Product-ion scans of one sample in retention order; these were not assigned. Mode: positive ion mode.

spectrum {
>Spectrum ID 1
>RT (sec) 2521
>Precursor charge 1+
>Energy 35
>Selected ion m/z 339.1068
n                     Ion m/z               Relative intensity
-----------------------------------------------------------------
1                     118.9912              29
2                     146.9581              1000
3                     193.0043              21
4                     248.2098              33
5                     252.2462              23
6                     266.1679              22
7                     282.1283              22
8                     285.2604              25
9                     293.3234              46
10                    295.2949              55
11                    302.9738              168
12                    321.1502              578
}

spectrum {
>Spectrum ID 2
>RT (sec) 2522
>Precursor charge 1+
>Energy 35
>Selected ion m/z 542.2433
n                     Ion m/z               Relative intensity
-----------------------------------------------------------------
1                     299.2296              77
2                     362.2392              104
3                     363.1880              100
4                     380.1913              148
5                     390.3674              76
6                     426.2933              135
7                     427.0281              169
8                     443.0760              77
9                     458.3559              341
10                    487.7503              78
11                    499.3414              80
12                    506.1990              292
13                    507.0699              283
14                    510.3156              105
15                    524.3204              1000
16                    525.5031              131
17                    527.3814              61
18                    533.4634              257
}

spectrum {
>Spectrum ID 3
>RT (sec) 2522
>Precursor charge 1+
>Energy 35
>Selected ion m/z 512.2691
n                     Ion m/z               Relative intensity
-----------------------------------------------------------------
1                     333.2097              39
2                     387.8279              28
3                     446.0881              50
4                     447.8093              275
5                     466.3165              118
6                     476.2518              75
7                     476.9741              91
8                     480.7384              178
9                     494.4105              1000
10                    495.1785              153
}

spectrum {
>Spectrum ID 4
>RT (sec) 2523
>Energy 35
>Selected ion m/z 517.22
n                     Ion m/z               Relative intensity
-----------------------------------------------------------------
1                     305.0866              46
2                     355.3060              1000
3                     356.3035              24
4                     365.1329              209
5                     499.2836              30
}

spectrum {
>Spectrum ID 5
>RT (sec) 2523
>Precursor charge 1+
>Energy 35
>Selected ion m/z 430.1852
n                     Ion m/z               Relative intensity
-----------------------------------------------------------------
1                     326.1414              833
2                     327.1562              1000
3                     356.0674              34
4                     357.1985              31
5                     368.2071              20
6                     369.1601              27
7                     412.1774              53
8                     413.1897              157
}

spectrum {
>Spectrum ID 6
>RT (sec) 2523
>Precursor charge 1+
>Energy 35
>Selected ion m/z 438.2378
n                     Ion m/z               Relative intensity
-----------------------------------------------------------------
1                     147.0153              61
2                     204.0701              1000
3                     205.1139              252
4                     218.2005              64
5                     219.1270              51
6                     292.2157              547
7                     293.2501              237
8                     349.1097              48
9                     420.7318              167
10                    421.4128              183
11                    422.3895              186
12                    423.3933              53
}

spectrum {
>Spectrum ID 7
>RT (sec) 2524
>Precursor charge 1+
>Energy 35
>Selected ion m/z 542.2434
n                     Ion m/z               Relative intensity
-----------------------------------------------------------------
1                     333.7892              76
2                     344.2071              109
3                     347.2869              71
4                     381.3114              86
5                     390.0739              68
6                     398.2748              113
7                     408.3190              80
8                     421.7065              160
9                     426.1548              111
10                    457.2802              128
11                    458.3663              126
12                    482.5044              107
13                    488.0068              87
14                    489.5079              96
15                    498.2339              169
16                    506.2447              396
17                    506.9904              227
18                    524.1701              1000
}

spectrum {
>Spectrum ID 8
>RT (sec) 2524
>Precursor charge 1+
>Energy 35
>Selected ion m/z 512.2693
n                     Ion m/z               Relative intensity
-----------------------------------------------------------------
1                     295.3680              47
2                     321.7448              51
3                     332.7411              206
4                     398.3321              77
5                     414.3629              31
6                     428.0266              83
7                     435.1550              44
8                     437.1707              35
9                     438.2602              57
10                    458.4138              89
11                    466.4980              30
12                    476.4105              135
13                    477.2025              100
14                    494.3873              1000
15                    495.0885              162
16                    504.0327              126
}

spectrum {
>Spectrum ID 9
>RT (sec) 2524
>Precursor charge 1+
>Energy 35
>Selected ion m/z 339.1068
n                     Ion m/z               Relative intensity
-----------------------------------------------------------------
1                     126.9475              23
2                     147.0409              1000
3                     202.1810              21
4                     227.0543              22
5                     248.1486              51
6                     278.8139              21
7                     281.0353              34
8                     302.9643              87
9                     321.3644              130
10                    324.2969              24
}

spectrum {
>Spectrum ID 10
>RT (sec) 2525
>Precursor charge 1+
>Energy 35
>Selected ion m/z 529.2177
n                     Ion m/z               Relative intensity
-----------------------------------------------------------------
1                     205.1790              21
2                     350.1547              30
3                     362.0836              21
4                     367.0882              213
5                     456.3011              41
6                     483.2570              24
7                     485.3151              212
8                     493.6025              35
9                     511.2562              166
10                    512.3552              1000
}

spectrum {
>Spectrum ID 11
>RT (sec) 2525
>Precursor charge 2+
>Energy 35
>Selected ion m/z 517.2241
n                     Ion m/z               Relative intensity
-----------------------------------------------------------------
1                     305.0429              40
2                     355.2351              1000
3                     356.2959              98
4                     365.2173              238
5                     443.3858              25
6                     457.5200              36
7                     499.2605              27
}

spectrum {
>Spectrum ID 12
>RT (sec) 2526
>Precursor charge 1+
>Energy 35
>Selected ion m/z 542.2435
n                     Ion m/z               Relative intensity
-----------------------------------------------------------------
1                     179.9320              69
2                     261.2368              47
3                     360.4307              53
4                     367.8143              123
5                     380.3473              138
6                     385.2543              72
7                     394.3019              61
8                     414.2307              48
9                     426.3228              90
10                    446.0696              49
11                    483.3227              143
12                    488.7169              88
13                    494.1353              71
14                    501.3571              67
15                    506.9822              275
16                    524.3159              1000
17                    525.2993              254
18                    527.2260              62
}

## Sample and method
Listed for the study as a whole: food metagenome, blank sample
Acquired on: LTQ-FT (Thermo Fisher Scientific)
Sample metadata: organism: food metagenome; food: Honey
Dataset: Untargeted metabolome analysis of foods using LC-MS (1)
